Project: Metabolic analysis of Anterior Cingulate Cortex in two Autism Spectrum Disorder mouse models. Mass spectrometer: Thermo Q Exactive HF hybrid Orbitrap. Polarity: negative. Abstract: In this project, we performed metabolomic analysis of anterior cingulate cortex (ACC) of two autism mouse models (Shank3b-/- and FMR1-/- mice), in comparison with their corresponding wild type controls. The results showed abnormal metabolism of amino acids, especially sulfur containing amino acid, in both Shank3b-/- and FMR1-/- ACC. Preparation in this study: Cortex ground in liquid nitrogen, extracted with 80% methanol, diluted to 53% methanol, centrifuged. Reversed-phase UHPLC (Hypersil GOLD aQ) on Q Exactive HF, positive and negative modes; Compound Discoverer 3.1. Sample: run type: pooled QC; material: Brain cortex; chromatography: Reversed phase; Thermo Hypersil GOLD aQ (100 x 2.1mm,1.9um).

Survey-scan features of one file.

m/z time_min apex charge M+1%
115.899 15.83 1.6e5 - -
115.944 15.85 1.8e5 - -
115.944 15.87 1.7e5 - -
297.281 15.89 6.4e5 1 22
335.296 15.89 6.4e5 - -
115.898 15.89 1.4e5 - -
336.300 15.90 1.6e5 1 12
255.227 15.91 8.3e4 - -
115.944 15.92 1.7e5 - -
444.244 15.93 9.6e4 - -
115.898 15.95 1.6e5 - -
115.917 15.98 9.1e4 - -
115.925 15.99 1.4e5 - -
323.296 16.03 1.8e5 1 25
445.355 16.04 1.0e5 1 28
361.312 16.06 9.5e4 1 26
396.349 16.07 2.5e5 1 30
115.943 16.10 1.7e5 - -
370.279 16.10 9.1e4 1 27
427.202 16.11 5.5e5 1 30
215.005 16.11 1.4e5 - -
413.186 16.11 6.5e5 - -
200.990 16.11 2.2e5 - -
465.308 16.11 1.2e5 - -
414.188 16.13 1.7e5 - -
124.012 16.18 1.2e5 - -
232.005 16.18 2.0e5 - -
260.000 16.20 1.5e5 - -
115.898 16.21 1.4e5 1 11
115.943 16.24 1.4e5 1 12
312.292 16.26 7.5e5 1 21
181.035 16.26 3.1e5 - -
108.997 16.28 5.9e5 - -
115.898 16.30 1.6e5 - -
115.923 16.32 1.5e5 - -
149.009 16.33 1.5e5 - -
154.015 16.36 1.1e5 - -
115.944 16.36 1.7e5 - -
313.079 16.37 2.3e5 - -
155.012 16.38 1.3e5 - -
115.899 16.40 1.6e5 - -
115.897 16.41 1.4e5 - -
115.916 16.41 8.4e4 - -
180.996 16.42 9.1e4 - -
169.015 16.45 8.4e4 - -
115.923 16.46 1.2e5 - -
115.943 16.47 1.4e5 - -
363.328 16.47 1.3e5 1 31
151.023 16.48 8.7e4 - -
130.945 16.53 1.1e6 - -
324.041 16.53 8.6e4 - -
444.244 16.53 8.2e4 - -
325.312 16.53 1.4e5 1 24
465.305 16.56 1.1e5 1 32
115.923 16.58 9.4e4 - -
343.141 16.59 1.4e5 1 21
115.945 16.59 1.0e5 - -
118.925 16.64 4.2e5 - -
115.924 16.65 1.0e5 - -
351.328 16.66 2.1e5 1 28
216.854 16.66 1.9e5 - -
163.005 16.67 1.2e5 - -
163.841 16.68 1.1e5 - -
339.328 16.72 1.1e5 - -
110.976 16.74 1.4e5 - -
165.838 16.76 9.7e4 - -
218.088 16.84 9.3e4 - -
251.986 16.87 1.4e5 - -
262.119 16.88 8.9e4 - -
307.053 16.88 9.9e4 - -
262.111 16.89 8.7e4 - -
261.962 16.90 1.4e5 - -
262.055 16.91 8.4e4 - -
263.029 16.93 1.9e5 - -
236.042 16.98 1.5e5 - -
